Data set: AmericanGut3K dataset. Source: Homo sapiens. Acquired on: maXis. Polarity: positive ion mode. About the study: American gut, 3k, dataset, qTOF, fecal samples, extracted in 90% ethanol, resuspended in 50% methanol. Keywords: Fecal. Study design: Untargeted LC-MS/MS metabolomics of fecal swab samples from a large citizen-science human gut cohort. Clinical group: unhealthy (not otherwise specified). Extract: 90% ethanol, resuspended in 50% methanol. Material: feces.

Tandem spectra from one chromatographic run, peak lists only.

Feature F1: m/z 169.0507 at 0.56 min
strong (>30%): 151.0961
medium (5-30%): 89.0606 98.0581 126.0392 126.0604 133.0892 141.0938 157.0699 169.0513
weak (<5%): 122.0617

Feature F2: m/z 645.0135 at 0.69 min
strong (>30%): 645.0151
medium (5-30%): 189.0580 248.0810 257.1199 318.9685 460.0137 508.0258 549.6708 609.8994 638.9177

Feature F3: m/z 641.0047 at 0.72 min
strong (>30%): 254.9233 280.0101 419.4809 540.0162 555.9492 582.0242 601.9937 602.9908 622.0236 641.0140

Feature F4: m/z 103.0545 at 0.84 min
strong (>30%): 103.0547
medium (5-30%): 102.0463 102.1283 102.9695 103.0111

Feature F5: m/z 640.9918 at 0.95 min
strong (>30%): 127.0421 285.0637 308.9946 316.1553 414.9582 435.0489 486.0664 518.0057 552.8766 585.1194

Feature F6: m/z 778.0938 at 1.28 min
strong (>30%): 157.0823
medium (5-30%): 158.0888 284.1162 286.0027 301.0043 303.7002 447.1740 570.7397 643.9983 644.9866

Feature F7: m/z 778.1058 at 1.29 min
strong (>30%): 157.0844
medium (5-30%): 158.0710 158.0865 248.9186 363.0360 399.9963 547.4493 627.3593 644.0087 650.4432

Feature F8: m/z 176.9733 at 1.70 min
strong (>30%): 119.0467 119.0618 125.0028 128.9537 158.0459 159.0213 167.0217

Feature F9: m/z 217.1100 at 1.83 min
strong (>30%): 121.0649 123.0341 130.0870 139.0758 154.9391 168.1108 180.0610 181.1215 185.0440 198.1205

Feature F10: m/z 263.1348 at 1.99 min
strong (>30%): 261.1296 263.1330
medium (5-30%): 83.0490 109.0757 168.9933 185.0306 214.0802 223.0212 261.0994 261.1980

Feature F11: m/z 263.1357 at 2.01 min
strong (>30%): 261.1326 263.1364
weak (<5%): 93.0569 122.0698 137.0673 165.1297 178.0901 247.1924 254.1454 255.1047

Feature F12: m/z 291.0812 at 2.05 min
strong (>30%): 289.0906 291.0796
medium (5-30%): 159.0692 166.1060 221.0835 229.0923 231.0833 249.0218 250.0604 260.0813

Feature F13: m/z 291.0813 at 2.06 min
strong (>30%): 289.0898 291.0816
medium (5-30%): 120.0823 179.0011 195.0534 199.1559 221.0768 231.0864 245.1341 272.1258

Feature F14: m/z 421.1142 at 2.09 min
strong (>30%): 421.1084
medium (5-30%): 107.0877 158.0591 187.0787 207.9995 256.0440 283.0430 287.1668 361.3741 386.0415

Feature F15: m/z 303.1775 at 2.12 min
strong (>30%): 144.1269 148.0871 151.0830 158.1163 166.9965 184.0813 266.1057 272.1310 287.1573 301.1964

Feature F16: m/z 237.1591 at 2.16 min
strong (>30%): 237.1600
medium (5-30%): 120.0815 151.1220 156.9641 179.1020 183.9110 194.1351 209.0121 210.0608 235.0654

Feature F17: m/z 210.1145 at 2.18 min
strong (>30%): 210.1156
medium (5-30%): 96.0465 107.0649 145.0597 150.0641 151.1274 163.0700 177.1166 183.0348 192.1500

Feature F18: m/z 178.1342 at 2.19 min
strong (>30%): 91.0557 119.0518 136.9338 172.1165
medium (5-30%): 137.1082 157.1054

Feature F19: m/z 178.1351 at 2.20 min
strong (>30%): 178.1322
medium (5-30%): 84.0813 102.9510 106.0598 119.0490 135.0581 136.9267 150.0165 174.9618
weak (<5%): 167.0453

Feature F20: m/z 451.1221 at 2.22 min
strong (>30%): 451.1260
medium (5-30%): 142.9459 241.0887 263.0943 265.1136 266.0915 291.2077 303.1383 363.0854 415.1816

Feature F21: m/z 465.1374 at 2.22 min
strong (>30%): 465.1410
medium (5-30%): 121.1015 177.1139 190.0890 283.1696 294.0765 327.1408 385.1962 414.1941 445.1744

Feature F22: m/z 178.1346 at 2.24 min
strong (>30%): 178.1358
medium (5-30%): 109.9755 119.0491 133.0009 133.0813 135.0915 150.0280 150.0933 155.0447 174.9801

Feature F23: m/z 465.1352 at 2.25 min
strong (>30%): 465.1347
medium (5-30%): 167.0674 171.1172 172.9915 193.0047 193.0438 218.1207 385.1208 408.1151 463.2217

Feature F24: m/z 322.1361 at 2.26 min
strong (>30%): 320.1402 322.1344
medium (5-30%): 262.1347 319.1351
weak (<5%): 140.0743 177.1320 181.0362 263.1364 289.1665 315.6586

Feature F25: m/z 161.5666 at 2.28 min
strong (>30%): 126.0440 139.0530 148.0589
medium (5-30%): 100.9890 108.0312 113.0359 128.9460 135.0486 145.0197 152.0590

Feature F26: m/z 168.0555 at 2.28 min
strong (>30%): 168.0555
medium (5-30%): 126.0460 139.0540 147.0383 148.0594
weak (<5%): 84.9587 145.0134 146.0414 150.0659 154.0580

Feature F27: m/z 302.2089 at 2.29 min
strong (>30%): 89.0604 133.0863 283.1751
medium (5-30%): 177.1128 284.1795
weak (<5%): 90.0631 134.0887 195.1229 239.1505 285.1800

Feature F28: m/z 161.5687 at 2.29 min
strong (>30%): 126.0458 139.0524 148.0586
medium (5-30%): 94.9824 113.0377 116.9767 117.0402 119.0071 135.0511 139.9817

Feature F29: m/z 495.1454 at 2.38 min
strong (>30%): 180.1003 495.1484
medium (5-30%): 181.1003 239.0895 337.2096 375.1923
weak (<5%): 85.0020 259.1659 281.0504 287.1430

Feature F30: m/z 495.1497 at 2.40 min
strong (>30%): 180.1006 495.1496
medium (5-30%): 181.1152 198.1112 337.2109 355.1175 375.2014 493.1684
weak (<5%): 239.0883 376.2131

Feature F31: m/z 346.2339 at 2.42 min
strong (>30%): 89.0603 133.0863 327.2023 328.2050
medium (5-30%): 177.1131 344.2280
weak (<5%): 90.0646 221.1382 239.1492 329.2070

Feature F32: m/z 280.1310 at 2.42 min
strong (>30%): 165.0673 280.1326
medium (5-30%): 136.0755 137.0817 150.0760 152.0758 166.0823 195.1191 216.9242 262.0866

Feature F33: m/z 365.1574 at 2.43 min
strong (>30%): 363.1627 365.1582
medium (5-30%): 305.1577
weak (<5%): 306.1587

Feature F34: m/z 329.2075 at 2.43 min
strong (>30%): 89.0601 133.0865 177.1129 327.2019
medium (5-30%): 90.0638 134.0897 178.1158 221.1381 239.1490 283.1770

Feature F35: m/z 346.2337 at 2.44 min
strong (>30%): 89.0604 133.0865 327.2018
medium (5-30%): 177.1132 328.2056 329.2065 344.2288
weak (<5%): 134.0900 183.0791 221.1383

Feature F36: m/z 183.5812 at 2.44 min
strong (>30%): 139.0531 161.0662
medium (5-30%): 113.9659 126.0436 141.9568 145.0202 148.0596 159.9744 163.0288 181.0394

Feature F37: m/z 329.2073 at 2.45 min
strong (>30%): 89.0603 133.0865 177.1127 327.2018
medium (5-30%): 90.0636 134.0909 178.1157 221.1384 239.1499 283.1759

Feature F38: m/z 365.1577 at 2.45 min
strong (>30%): 363.1633
medium (5-30%): 305.1578 365.1618
weak (<5%): 306.1591

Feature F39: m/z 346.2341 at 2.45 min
strong (>30%): 89.0603 133.0865 327.2020
medium (5-30%): 177.1127 328.2051 344.2287
weak (<5%): 134.0904 221.1392 239.1494 329.2065

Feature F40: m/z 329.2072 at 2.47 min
strong (>30%): 89.0601 133.0865 177.1129 327.2021
medium (5-30%): 90.0627 134.0902 221.1413 239.1502 283.1754 329.2104

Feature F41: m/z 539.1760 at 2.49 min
strong (>30%): 539.1757
medium (5-30%): 243.1221 286.1040 419.2260 437.2367 536.2969 537.2115
weak (<5%): 287.1441 324.2216 420.2296

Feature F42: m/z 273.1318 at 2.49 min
strong (>30%): 273.1334
medium (5-30%): 134.0234 145.0996 158.0921 163.0173 174.0960 207.0993 209.9618 218.1461 251.0872

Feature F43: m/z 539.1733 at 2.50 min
strong (>30%): 539.1741
medium (5-30%): 419.2281
weak (<5%): 142.9389 225.0094 232.1105 410.0899 422.0840 437.2348 537.1595 537.2053

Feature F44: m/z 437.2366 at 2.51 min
strong (>30%): 437.2328
medium (5-30%): 159.0440 205.0608 246.0665 263.1779 323.1433 349.1797 355.1369 371.1542 435.1870

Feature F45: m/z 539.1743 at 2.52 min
strong (>30%): 539.1740
medium (5-30%): 419.2298 420.2172
weak (<5%): 142.9401 421.2314 422.8812 438.2385 459.1850 459.2251 537.2045

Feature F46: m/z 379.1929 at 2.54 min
strong (>30%): 172.0873 243.0882 377.1457 379.1933
medium (5-30%): 136.0789 171.1500 176.1192 181.0541 197.1028 309.0890

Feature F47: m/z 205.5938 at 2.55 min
strong (>30%): 161.0655 163.0297 183.0797
medium (5-30%): 107.8880 139.0375 139.0529 145.0149 148.0550 181.0393 184.0862

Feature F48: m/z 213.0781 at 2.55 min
strong (>30%): 213.0769
medium (5-30%): 120.0871 134.9723 138.0306 147.0369 154.1227 176.9889 195.1042 197.9640 208.9301

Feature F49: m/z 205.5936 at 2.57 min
strong (>30%): 161.0660 183.0784
medium (5-30%): 126.0446 139.0518 145.0180 148.0579 163.0283 181.0389 189.0458
weak (<5%): 140.1403

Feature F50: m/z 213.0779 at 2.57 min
strong (>30%): 213.0745
medium (5-30%): 89.0629 116.9635 138.0325 147.0408 160.0442 179.0007 182.0606 191.0611 205.0181

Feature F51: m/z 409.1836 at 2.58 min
strong (>30%): 407.1892
medium (5-30%): 349.1834 409.1850

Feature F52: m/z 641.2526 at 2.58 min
strong (>30%): 371.2279
medium (5-30%): 89.0607 133.0861 156.0129 177.1109 271.0327 372.2311
weak (<5%): 134.0908 221.1372 373.2310

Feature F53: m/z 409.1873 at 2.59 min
strong (>30%): 407.1889
medium (5-30%): 349.1838 409.1882

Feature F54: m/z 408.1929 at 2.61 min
strong (>30%): 349.1845 408.1932
medium (5-30%): 350.1867

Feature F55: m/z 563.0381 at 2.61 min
strong (>30%): 293.0135 481.2650
medium (5-30%): 271.0357 292.9662 293.1365 294.0175 295.0076 311.0239 437.2405 482.2648

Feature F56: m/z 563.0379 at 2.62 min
strong (>30%): 293.0128 481.2610
medium (5-30%): 156.0109 271.0327 294.0161 295.0175 311.0255 482.0465 482.2723 548.2631

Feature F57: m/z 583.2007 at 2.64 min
strong (>30%): 583.2012
medium (5-30%): 200.0685 266.1308 326.1025 420.1624 463.2566 481.2682 558.0001 567.2650 581.2934

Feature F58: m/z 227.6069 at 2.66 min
strong (>30%): 161.0650 163.0265 183.0786 205.0929 207.0551
medium (5-30%): 145.0171 181.0417 189.0427 196.0845 206.0928

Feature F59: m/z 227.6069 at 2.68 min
strong (>30%): 161.0655 163.0278 183.0806 205.0934 207.0537
medium (5-30%): 145.0179 174.0716 181.0393 189.0457 225.0644

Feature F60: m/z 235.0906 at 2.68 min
strong (>30%): 147.0402 235.0921
medium (5-30%): 133.0846 158.9769 160.0456 161.0479 182.0598 204.0745 205.0190 228.2888

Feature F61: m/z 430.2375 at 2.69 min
strong (>30%): 89.0602 133.0866 415.2545
medium (5-30%): 177.1124 416.2576
weak (<5%): 103.0392 221.1396 265.1652 327.2019 371.2291

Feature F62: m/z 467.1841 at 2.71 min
strong (>30%): 467.1852
medium (5-30%): 277.0937 465.2007
weak (<5%): 146.0840 238.0807 253.1095 269.1371 316.1263 325.2216 407.1873

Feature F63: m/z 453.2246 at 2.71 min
strong (>30%): 451.2150
medium (5-30%): 393.2102
weak (<5%): 394.2115

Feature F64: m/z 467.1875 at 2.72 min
strong (>30%): 465.1950 467.1884
medium (5-30%): 207.1191 247.0887 349.1847 407.1876 438.1603 465.2911
weak (<5%): 126.0561 418.0703

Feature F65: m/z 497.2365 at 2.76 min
strong (>30%): 497.2361
medium (5-30%): 495.2439
weak (<5%): 205.0873 253.0916 265.1108 330.1777 408.9518 425.5031 441.1337 495.1880

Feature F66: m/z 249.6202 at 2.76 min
strong (>30%): 145.0179 161.0648 207.0537 227.1041 233.0716
medium (5-30%): 163.0270 183.0779 189.0449 196.0873 205.0922

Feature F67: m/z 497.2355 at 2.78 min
strong (>30%): 495.2418 497.2368
medium (5-30%): 437.2346
weak (<5%): 438.2414

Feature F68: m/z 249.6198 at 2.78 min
strong (>30%): 161.0652 163.0293 183.0790 205.0912 207.0558 227.1054 233.0697
medium (5-30%): 139.0527 145.0184 189.0438

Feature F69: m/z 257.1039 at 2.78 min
strong (>30%): 147.0383 257.1046
medium (5-30%): 89.0616 138.0316 160.0489 204.0737 205.0165 235.0851 240.2015 249.0432

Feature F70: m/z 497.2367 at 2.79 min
strong (>30%): 495.2414 497.2362
medium (5-30%): 437.2352
weak (<5%): 438.2393

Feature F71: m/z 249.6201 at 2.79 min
strong (>30%): 161.0647 183.0776 205.0938 207.0554 227.1059
medium (5-30%): 145.0162 163.0274 181.0380 189.0437 233.0739

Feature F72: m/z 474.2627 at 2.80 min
strong (>30%): 89.0604 133.0865 459.2806
medium (5-30%): 177.1128 221.1391 460.2834
weak (<5%): 87.0447 103.0394 265.1647 415.2530

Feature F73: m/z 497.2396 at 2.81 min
strong (>30%): 495.2415
medium (5-30%): 437.2363 497.2386
weak (<5%): 438.2390

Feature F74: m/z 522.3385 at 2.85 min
strong (>30%): 89.0603 133.0864 503.3065 520.3333
medium (5-30%): 177.1126 221.1391 265.1646 504.3104 505.3132 522.3384

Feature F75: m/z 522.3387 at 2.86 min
strong (>30%): 89.0602 133.0865 503.3064 520.3333
medium (5-30%): 177.1128 221.1391 504.3101 505.3116 522.3383
weak (<5%): 265.1646

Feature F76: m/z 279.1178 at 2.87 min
strong (>30%): 138.0338 147.0391 182.0589 204.0741 205.0179 279.1181
medium (5-30%): 89.0616 116.9608 160.0466 249.0415

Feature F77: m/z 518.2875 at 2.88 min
strong (>30%): 89.0602 133.0866 503.3067
medium (5-30%): 177.1133 221.1385 504.3106
weak (<5%): 87.0443 265.1649 415.2559 459.2825

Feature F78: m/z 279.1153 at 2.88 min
strong (>30%): 138.0347 139.0519 147.0385 174.9669 178.9982 182.0604 204.0714 227.1082 249.0435 257.1059

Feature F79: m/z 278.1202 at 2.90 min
strong (>30%): 168.0538 181.0655 182.0599 189.0440 278.1190
medium (5-30%): 147.0433 159.0499 160.0465 183.0832 204.0729

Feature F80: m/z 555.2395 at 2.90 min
strong (>30%): 555.2392
medium (5-30%): 89.0610 130.0830 207.0494 212.1492 248.0574 387.1772 552.7538 553.2509
weak (<5%): 96.0893

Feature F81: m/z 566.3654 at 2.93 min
strong (>30%): 547.3326 564.3586
medium (5-30%): 89.0604 133.0866 177.1126 548.3362 566.3651
weak (<5%): 221.1383 265.1652 549.3377

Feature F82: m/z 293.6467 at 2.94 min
strong (>30%): 145.0187 207.0546 233.0706 251.0814 271.1317 277.0968
medium (5-30%): 89.0604 163.0287 218.0974 227.1091

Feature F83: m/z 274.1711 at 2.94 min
strong (>30%): 89.0594 133.0851 177.1137
medium (5-30%): 80.0547 102.0674 124.0819 134.0892 155.0986 221.1414
weak (<5%): 168.1088

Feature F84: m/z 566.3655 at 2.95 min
strong (>30%): 89.0604 133.0864 547.3325 564.3589
medium (5-30%): 177.1129 548.3358 566.3644
weak (<5%): 87.0445 221.1391 549.3386

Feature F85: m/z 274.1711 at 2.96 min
strong (>30%): 89.0602 133.0856
medium (5-30%): 80.0548 102.0680 124.0801 146.0942 155.1005 177.1120 239.1573 274.1698

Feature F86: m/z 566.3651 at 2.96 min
strong (>30%): 547.3329 564.3590
medium (5-30%): 89.0603 133.0865 177.1128 548.3353 566.3664
weak (<5%): 87.0445 221.1386 549.3391

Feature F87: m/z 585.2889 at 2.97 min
strong (>30%): 583.2933 585.2891
medium (5-30%): 525.2869
weak (<5%): 526.2916

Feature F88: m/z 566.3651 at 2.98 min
strong (>30%): 89.0603 133.0865 547.3326 564.3592
medium (5-30%): 177.1124 548.3369 566.3666
weak (<5%): 87.0449 221.1387 549.3385

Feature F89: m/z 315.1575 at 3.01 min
strong (>30%): 315.1573
medium (5-30%): 251.0820 277.0964 293.1466
weak (<5%): 89.0618 163.0296 183.0792 207.0547 218.0971 233.0699

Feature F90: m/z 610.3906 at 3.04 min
strong (>30%): 591.3585 608.3856
medium (5-30%): 89.0604 133.0864 177.1125 592.3626 610.3911
weak (<5%): 87.0444 221.1393 593.3669

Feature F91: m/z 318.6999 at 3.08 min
strong (>30%): 89.0603 133.0864 177.1127
medium (5-30%): 80.0553 102.0685 111.0739 124.0816 146.0947 155.1001 221.1395

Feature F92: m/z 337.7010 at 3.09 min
strong (>30%): 89.0608 133.0866 144.0777 166.0903 188.1034 210.1175 315.1565 329.1885
medium (5-30%): 207.0541 233.0702

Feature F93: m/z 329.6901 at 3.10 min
strong (>30%): 89.0603 133.0864 144.0771 166.0908 188.1040
medium (5-30%): 177.1120 210.1181 221.1403
weak (<5%): 90.0634 283.1726

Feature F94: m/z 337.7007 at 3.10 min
strong (>30%): 89.0598 133.0858 144.0781 166.0893 188.1033 207.0567 315.1572
medium (5-30%): 233.0680 251.0837 315.6631

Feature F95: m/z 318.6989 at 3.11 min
strong (>30%): 89.0604 133.0867 177.1125
medium (5-30%): 80.0551 102.0686 124.0817 146.0945 155.0999 199.1268 221.1391

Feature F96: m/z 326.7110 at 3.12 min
strong (>30%): 89.0599 133.0860 136.0755 164.0711 182.0818
medium (5-30%): 144.0775 155.0981 165.0747 166.0905 177.1136

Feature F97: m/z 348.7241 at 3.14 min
strong (>30%): 89.0603 133.0865 177.1125
medium (5-30%): 124.0815 144.0780 155.0983 166.0909 199.1267 221.1383 340.2094

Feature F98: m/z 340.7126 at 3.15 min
strong (>30%): 89.0602 133.0863 177.1130
medium (5-30%): 80.0551 102.0683 124.0818 146.0951 155.1007 199.1274 221.1399

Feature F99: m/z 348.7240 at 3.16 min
strong (>30%): 89.0603 133.0867 177.1137
medium (5-30%): 80.0553 124.0821 144.0782 155.0998 188.1019 199.1268 221.1381

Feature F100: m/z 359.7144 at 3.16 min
strong (>30%): 89.0599 133.0863 144.0780 166.0914 177.1127 188.1040 351.2014
medium (5-30%): 210.1169 232.1318 351.7020
